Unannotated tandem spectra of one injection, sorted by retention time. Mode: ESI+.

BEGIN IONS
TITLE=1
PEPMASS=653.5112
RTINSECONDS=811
83.084 2
131.055 2
151.068 2
152.078 2
176.118 2
180.117 2
183.136 3
189.127 2
193.152 2
196.059 2
249.156 2
273.187 2
275.161 3
329.244 2
339.291 4
344.232 11
346.250 10
347.253 3
361.282 2
415.346 2
593.546 2
617.551 3
619.558 2
650.511 4
651.496 59
653.514 100
END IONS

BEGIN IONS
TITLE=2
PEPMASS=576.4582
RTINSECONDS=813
137.963 2
142.938 1
153.059 3
153.123 2
164.921 3
267.299 2
268.274 2
278.212 3
285.299 2
320.218 3
320.298 2
334.243 4
335.238 2
339.263 1
355.298 2
369.352 3
433.780 2
469.275 1
501.431 2
515.539 2
516.472 3
516.539 2
519.933 2
529.492 3
530.492 1
533.569 2
536.295 2
571.394 2
573.391 5
573.455 10
573.498 5
574.399 2
574.471 3
576.463 100
END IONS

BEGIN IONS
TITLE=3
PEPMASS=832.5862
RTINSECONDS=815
86.093 7
87.097 3
97.915 5
101.066 4
111.104 5
119.087 5
146.982 30
179.075 4
182.925 4
184.073 45
185.075 3
206.060 5
282.990 3
341.308 8
441.299 5
457.331 3
467.308 4
489.233 7
505.319 3
516.854 5
533.764 4
583.379 4
622.432 4
649.510 20
650.517 29
651.524 6
652.534 5
709.538 4
737.194 4
773.431 5
773.507 48
774.508 8
775.458 4
804.039 4
829.964 4
832.585 100
END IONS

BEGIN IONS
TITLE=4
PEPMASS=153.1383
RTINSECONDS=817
112.073 3
153.138 100
END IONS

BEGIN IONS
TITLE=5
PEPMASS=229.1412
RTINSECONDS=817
107.057 8
119.975 13
129.970 9
148.085 10
181.976 17
186.977 16
207.953 9
211.127 6
229.140 100
END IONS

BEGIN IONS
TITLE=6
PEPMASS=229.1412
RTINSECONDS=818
90.973 7
117.980 12
119.976 12
127.965 4
129.976 9
146.940 7
152.097 6
162.997 6
163.960 14
186.981 7
212.092 6
229.139 100
END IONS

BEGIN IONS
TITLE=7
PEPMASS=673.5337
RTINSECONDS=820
93.071 3
133.084 2
137.132 2
207.136 2
217.192 2
220.026 2
223.130 3
249.150 3
250.157 3
274.246 3
289.176 2
332.306 2
346.241 3
347.254 4
362.237 2
363.255 2
391.239 2
391.326 3
445.383 3
448.379 2
513.385 2
608.495 3
629.382 2
630.371 6
630.395 6
654.950 2
669.512 6
669.988 2
670.521 31
670.663 3
671.520 65
673.536 100
END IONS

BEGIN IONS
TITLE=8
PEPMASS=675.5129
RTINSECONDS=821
252.800 2
314.278 3
347.257 6
613.522 3
672.409 3
672.531 26
673.537 74
675.518 100
END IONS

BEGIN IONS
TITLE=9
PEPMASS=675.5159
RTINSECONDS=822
347.253 2
672.522 13
673.538 49
675.519 100
END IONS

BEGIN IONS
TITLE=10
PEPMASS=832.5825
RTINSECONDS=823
124.998 4
145.105 3
146.981 13
149.096 3
184.067 4
201.130 4
226.047 5
279.266 4
285.996 3
328.112 3
341.314 5
472.245 5
512.362 4
525.358 3
536.866 4
549.228 4
549.286 4
554.382 5
627.501 6
628.551 4
649.524 10
650.512 9
651.519 4
651.836 4
678.600 4
705.615 3
738.542 3
773.501 15
774.530 13
775.540 4
791.441 3
829.548 6
829.583 6
830.661 6
830.794 3
832.587 100
END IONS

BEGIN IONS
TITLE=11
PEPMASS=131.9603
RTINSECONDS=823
86.091 14
103.956 5
109.019 4
111.020 16
121.965 100
122.969 3
131.961 8
END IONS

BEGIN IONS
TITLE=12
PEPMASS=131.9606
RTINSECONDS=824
86.091 17
111.018 6
121.965 100
123.943 5
123.963 15
131.964 4
END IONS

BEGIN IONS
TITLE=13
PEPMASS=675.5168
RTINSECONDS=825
119.108 2
121.097 1
139.093 2
180.103 2
194.126 2
199.164 2
223.091 1
249.144 2
253.150 2
253.187 1
271.170 2
339.281 2
365.265 2
366.152 1
393.244 2
413.782 3
440.295 2
464.310 1
467.325 1
478.438 2
479.301 2
527.495 2
534.167 2
600.929 1
604.510 1
616.528 1
631.418 2
656.524 1
656.678 2
671.522 5
672.458 5
672.529 17
673.404 2
673.543 37
673.634 2
675.522 100
END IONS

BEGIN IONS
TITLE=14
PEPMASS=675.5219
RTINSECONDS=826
99.116 2
119.048 5
130.123 3
136.084 4
157.123 3
164.082 3
178.136 3
203.205 3
268.265 3
276.196 4
347.254 4
349.264 3
365.266 3
367.281 4
388.262 3
404.306 4
491.365 4
537.483 4
545.500 3
558.359 4
612.468 4
634.429 3
654.517 4
662.042 3
671.535 6
672.447 6
672.524 19
672.599 5
672.936 3
672.999 4
673.429 2
673.464 3
673.542 50
675.525 100
END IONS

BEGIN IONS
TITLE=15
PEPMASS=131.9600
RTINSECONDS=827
86.091 6
87.100 9
115.957 7
121.964 100
122.966 6
123.961 18
131.960 11
END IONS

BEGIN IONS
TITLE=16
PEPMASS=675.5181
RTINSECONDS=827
131.076 2
153.126 3
184.077 5
185.130 4
189.095 3
190.132 4
192.018 3
213.073 3
224.131 2
253.256 4
264.267 2
287.160 3
292.232 2
330.248 2
351.282 2
365.264 2
467.919 4
530.372 4
549.269 4
573.563 2
590.376 4
612.451 3
637.911 2
642.407 2
643.061 3
644.625 3
657.532 3
664.642 2
667.085 2
668.309 2
671.523 4
672.457 2
672.528 40
673.413 4
673.534 33
675.521 100
END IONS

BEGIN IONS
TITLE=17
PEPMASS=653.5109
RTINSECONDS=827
90.050 1
163.934 1
189.122 1
220.143 2
263.164 2
277.171 1
287.159 1
289.173 1
307.265 2
325.072 1
331.229 1
344.230 1
345.236 2
346.251 7
348.267 2
379.265 1
396.439 1
404.403 1
415.170 1
567.279 1
569.468 1
573.521 2
586.427 3
608.416 2
609.426 16
610.448 4
615.531 2
620.600 3
633.627 1
636.579 1
638.614 3
650.456 1
650.554 3
651.498 23
651.944 1
653.511 100
END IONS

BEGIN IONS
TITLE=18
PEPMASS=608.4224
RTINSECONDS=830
121.100 4
156.178 3
157.097 3
180.113 3
213.945 3
238.115 3
256.265 3
265.270 3
301.027 7
312.326 3
318.056 4
323.306 3
327.339 3
333.069 4
334.067 6
335.063 13
336.066 4
339.295 5
369.345 3
370.233 7
387.334 3
419.377 4
507.996 3
523.226 8
528.973 4
545.491 3
564.274 27
565.212 4
565.272 15
565.335 3
566.264 6
592.589 4
605.435 9
605.520 6
606.552 4
608.420 100
END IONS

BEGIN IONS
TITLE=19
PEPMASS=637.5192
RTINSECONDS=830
125.129 3
155.108 4
180.102 5
187.115 4
202.159 3
242.122 3
245.188 3
247.840 5
271.220 3
279.226 3
287.196 5
311.300 3
330.253 58
331.260 20
332.218 3
332.248 3
368.187 3
371.275 4
385.311 3
389.246 4
427.291 3
472.151 3
523.521 5
545.496 6
547.840 4
573.519 4
620.525 6
621.426 4
634.393 5
634.438 8
634.513 6
634.660 3
634.771 5
635.422 9
635.520 20
637.522 100
END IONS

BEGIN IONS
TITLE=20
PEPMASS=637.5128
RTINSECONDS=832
121.100 5
154.019 5
171.120 4
205.168 4
209.107 4
227.098 4
259.169 4
273.225 4
280.125 5
283.265 5
285.841 8
292.928 5
302.214 4
309.274 8
311.289 4
323.264 7
330.250 27
331.253 5
352.234 5
363.292 3
369.320 4
389.260 4
409.280 5
526.458 4
530.492 4
553.474 7
573.452 12
597.247 4
615.186 4
621.418 6
634.447 17
634.513 7
634.578 7
635.446 14
635.520 11
637.517 100
END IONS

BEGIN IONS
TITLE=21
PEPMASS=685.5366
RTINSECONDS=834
138.085 4
156.035 3
203.182 4
212.038 4
249.143 6
263.164 3
264.274 5
282.277 16
283.251 3
300.287 13
301.300 4
307.272 4
318.295 3
350.210 4
371.275 4
379.250 3
409.266 4
429.097 3
436.373 3
479.375 5
512.418 4
527.181 3
560.505 4
585.465 4
609.463 4
664.190 4
664.626 10
665.540 5
680.866 3
682.431 6
682.553 16
682.637 39
683.407 5
683.545 26
683.645 15
685.540 100
END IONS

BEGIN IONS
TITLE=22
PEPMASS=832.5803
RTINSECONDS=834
86.094 27
146.980 43
147.003 7
172.070 5
184.073 25
187.139 5
259.176 5
342.215 7
383.274 7
420.274 6
427.161 5
460.388 6
466.804 5
511.042 7
525.354 5
528.334 6
577.530 5
627.535 5
649.526 28
650.530 15
668.617 7
668.677 5
725.550 6
737.512 7
745.516 8
769.492 7
773.512 29
773.570 8
774.530 25
777.588 5
784.540 8
805.633 5
808.535 5
828.660 7
830.937 6
832.587 100
END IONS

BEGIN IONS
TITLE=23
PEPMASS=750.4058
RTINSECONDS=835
693.351 8
694.353 3
695.344 5
709.381 100
710.386 42
711.378 43
712.378 13
746.505 6
750.411 5
END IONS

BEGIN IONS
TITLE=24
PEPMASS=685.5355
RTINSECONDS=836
85.063 3
97.067 4
97.097 3
106.062 3
186.163 4
259.205 4
262.157 3
264.272 7
267.066 3
282.281 3
283.288 7
300.291 3
302.734 3
313.270 5
371.195 3
378.280 4
501.327 3
515.777 4
571.232 4
627.485 3
641.455 4
646.609 6
648.341 4
648.648 4
662.054 3
664.627 8
665.461 3
667.661 3
682.367 3
682.544 5
682.637 9
683.403 6
683.521 22
683.638 5
685.539 100
END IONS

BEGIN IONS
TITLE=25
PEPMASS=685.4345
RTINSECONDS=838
109.029 2
164.014 2
187.151 2
191.104 2
223.132 2
241.183 2
260.205 2
264.266 2
299.241 2
299.277 1
300.288 2
318.299 2
329.154 2
445.169 1
452.817 2
515.155 1
586.465 3
612.332 2
614.480 1
623.310 2
625.704 3
629.460 2
646.614 3
648.580 2
664.473 2
672.310 2
681.543 2
682.463 3
682.541 7
682.640 5
683.547 14
683.641 5
685.434 100
END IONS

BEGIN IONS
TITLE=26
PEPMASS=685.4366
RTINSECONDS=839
129.054 2
132.100 2
152.147 2
211.199 3
223.129 3
277.266 2
300.286 3
301.224 2
313.270 2
331.226 4
348.255 2
414.268 2
419.234 3
453.329 2
459.279 2
486.377 2
536.388 3
658.518 3
666.628 2
670.532 3
679.490 2
681.673 2
682.477 2
682.517 5
682.630 8
683.404 3
683.465 3
683.554 14
683.646 2
685.434 100
END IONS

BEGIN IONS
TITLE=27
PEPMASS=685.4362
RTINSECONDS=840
123.040 2
149.001 2
181.033 2
184.067 2
216.942 3
247.225 3
263.149 2
275.072 3
302.200 2
339.304 3
380.250 2
395.423 2
446.378 2
472.559 3
485.363 2
486.402 2
496.257 2
518.262 3
531.413 2
550.306 3
605.473 2
643.404 2
655.327 2
664.635 2
664.661 3
669.667 2
676.068 2
679.810 2
682.413 2
682.559 9
682.646 7
683.408 4
683.559 25
685.439 100
END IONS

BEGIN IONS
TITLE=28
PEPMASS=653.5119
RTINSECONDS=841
135.117 1
145.025 1
152.076 1
166.093 1
179.105 1
189.127 2
194.130 2
199.141 1
233.153 2
236.139 1
247.167 5
248.163 1
249.149 1
259.204 1
275.158 2
286.255 1
289.177 2
312.310 1
344.267 1
346.246 8
347.250 2
348.263 3
376.340 1
413.379 1
580.506 1
586.508 1
587.521 1
593.519 1
615.546 1
646.461 1
649.777 1
650.424 2
650.570 1
651.426 2
651.511 2
653.514 100
END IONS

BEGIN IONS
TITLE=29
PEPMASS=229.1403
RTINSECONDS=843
119.975 11
141.984 12
146.957 8
147.980 9
149.071 8
163.968 43
168.080 4
211.125 7
229.138 100
END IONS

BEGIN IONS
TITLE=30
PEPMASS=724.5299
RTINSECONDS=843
97.063 4
164.014 4
204.185 4
223.133 4
266.282 5
275.175 4
282.288 6
335.221 4
349.272 5
361.273 32
362.281 6
364.255 10
431.395 4
480.137 4
484.301 4
485.290 4
495.269 4
542.495 6
560.247 4
563.543 4
583.524 8
584.517 5
653.517 4
655.551 4
657.514 4
664.460 4
666.491 4
685.436 100
686.375 5
686.440 40
687.438 8
721.460 5
721.499 6
721.552 7
721.590 8
724.533 73
END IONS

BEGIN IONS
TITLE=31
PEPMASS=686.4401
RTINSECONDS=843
81.069 5
162.077 4
171.118 4
223.129 4
253.259 3
263.238 4
264.265 3
278.212 3
297.310 5
299.272 5
310.274 3
364.254 3
376.259 3
447.400 5
479.307 3
511.021 4
547.358 3
587.511 3
596.519 3
619.460 4
620.491 3
657.523 2
667.604 3
670.798 6
671.523 4
672.423 3
683.447 5
683.546 22
683.672 3
684.515 6
684.565 10
686.443 100
END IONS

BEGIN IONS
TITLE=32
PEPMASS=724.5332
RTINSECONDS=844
93.069 3
101.069 6
146.979 7
171.113 4
184.069 4
187.126 4
203.174 5
251.194 3
273.998 4
361.272 33
362.277 11
364.263 15
365.265 6
484.272 5
542.487 5
583.506 10
584.512 6
585.524 5
587.479 4
587.547 4
653.515 5
655.539 11
657.197 3
659.582 4
663.458 4
666.495 8
685.361 14
685.439 100
686.437 43
687.442 5
721.514 9
721.595 14
722.259 4
722.435 4
722.585 4
724.534 59
END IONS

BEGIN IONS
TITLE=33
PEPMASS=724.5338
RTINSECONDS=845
175.151 3
184.075 6
233.180 3
267.080 3
336.282 5
361.274 22
362.275 10
363.280 3
364.192 4
364.257 20
365.268 4
438.284 4
440.314 3
460.651 4
484.269 6
485.281 5
496.833 5
542.484 8
583.509 7
584.503 5
608.394 4
640.851 3
655.537 6
663.456 6
666.490 9
667.468 3
685.439 72
686.444 16
687.439 10
720.831 3
721.511 5
721.598 10
722.475 6
722.550 6
722.604 3
724.536 100
END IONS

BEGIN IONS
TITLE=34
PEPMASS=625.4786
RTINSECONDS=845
157.096 4
182.046 2
204.084 5
219.136 4
219.181 4
237.146 4
238.247 3
251.219 4
264.269 3
275.207 3
281.251 3
287.010 5
310.316 3
311.296 4
317.211 6
318.298 2
332.001 3
343.220 3
345.242 51
346.204 4
346.235 5
356.053 3
382.339 4
383.336 4
394.277 3
430.272 3
525.382 2
534.230 3
561.536 4
581.285 3
605.604 6
622.029 4
622.429 6
623.359 3
623.436 6
625.483 100
END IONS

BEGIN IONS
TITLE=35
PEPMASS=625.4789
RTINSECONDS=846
115.078 5
133.056 2
135.113 3
149.090 5
157.118 3
173.134 3
207.027 2
235.176 2
260.075 3
271.241 2
279.217 3
284.293 2
297.295 2
313.275 7
314.166 2
338.240 2
345.149 3
345.240 19
345.358 2
346.241 10
355.083 2
367.185 3
376.322 2
559.020 3
585.529 3
606.581 2
607.521 3
620.866 2
623.491 7
623.570 3
625.482 100
END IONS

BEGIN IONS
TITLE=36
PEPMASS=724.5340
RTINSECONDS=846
119.081 7
123.038 4
145.099 5
184.073 4
203.185 10
243.088 6
248.238 5
266.291 4
269.217 4
279.262 6
296.158 4
339.282 4
361.276 14
362.276 8
364.267 12
371.188 4
465.183 4
474.273 5
542.481 9
583.517 10
584.506 5
652.573 5
654.532 4
666.490 9
667.480 5
685.435 32
686.436 19
687.444 8
707.532 4
721.437 4
721.510 6
721.569 10
722.170 4
722.482 8
722.601 6
724.536 100
END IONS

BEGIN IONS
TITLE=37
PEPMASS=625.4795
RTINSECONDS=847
83.076 3
133.024 2
149.098 2
183.116 3
214.156 2
217.157 2
251.835 4
277.221 2
321.161 3
345.242 17
346.177 2
351.122 2
387.293 2
407.209 2
428.928 3
435.308 2
468.907 3
522.423 2
562.431 2
576.479 2
579.357 2
581.344 2
582.050 2
585.416 2
588.862 3
589.473 2
606.588 2
608.565 2
622.466 2
622.519 3
622.656 2
622.912 3
623.382 2
623.471 2
623.523 4
625.480 100
END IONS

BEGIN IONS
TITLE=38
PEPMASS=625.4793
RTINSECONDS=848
97.099 2
125.097 3
159.991 2
160.090 2
187.131 2
191.147 2
202.074 3
234.209 2
237.114 2
247.176 3
264.254 1
276.064 2
284.288 3
300.285 2
310.304 2
333.289 2
345.245 8
346.244 6
403.365 3
429.260 2
441.370 3
460.403 2
527.512 1
559.251 2
565.528 1
570.497 2
591.491 1
622.022 1
622.508 4
622.608 2
623.462 2
623.496 4
623.586 3
623.686 2
625.483 100
END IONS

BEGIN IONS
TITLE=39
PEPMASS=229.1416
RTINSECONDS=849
118.970 10
120.982 7
145.957 11
148.973 4
160.967 6
162.997 6
163.967 5
165.967 5
181.980 5
186.984 7
188.981 7
205.986 3
213.095 7
229.142 100
END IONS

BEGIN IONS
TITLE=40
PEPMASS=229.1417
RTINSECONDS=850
117.979 4
118.963 4
119.978 17
145.953 7
146.953 4
148.083 8
148.975 7
186.104 8
187.986 7
199.134 6
207.004 6
229.142 100
END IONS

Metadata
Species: Mus musculus
Mass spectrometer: maXis
Preparation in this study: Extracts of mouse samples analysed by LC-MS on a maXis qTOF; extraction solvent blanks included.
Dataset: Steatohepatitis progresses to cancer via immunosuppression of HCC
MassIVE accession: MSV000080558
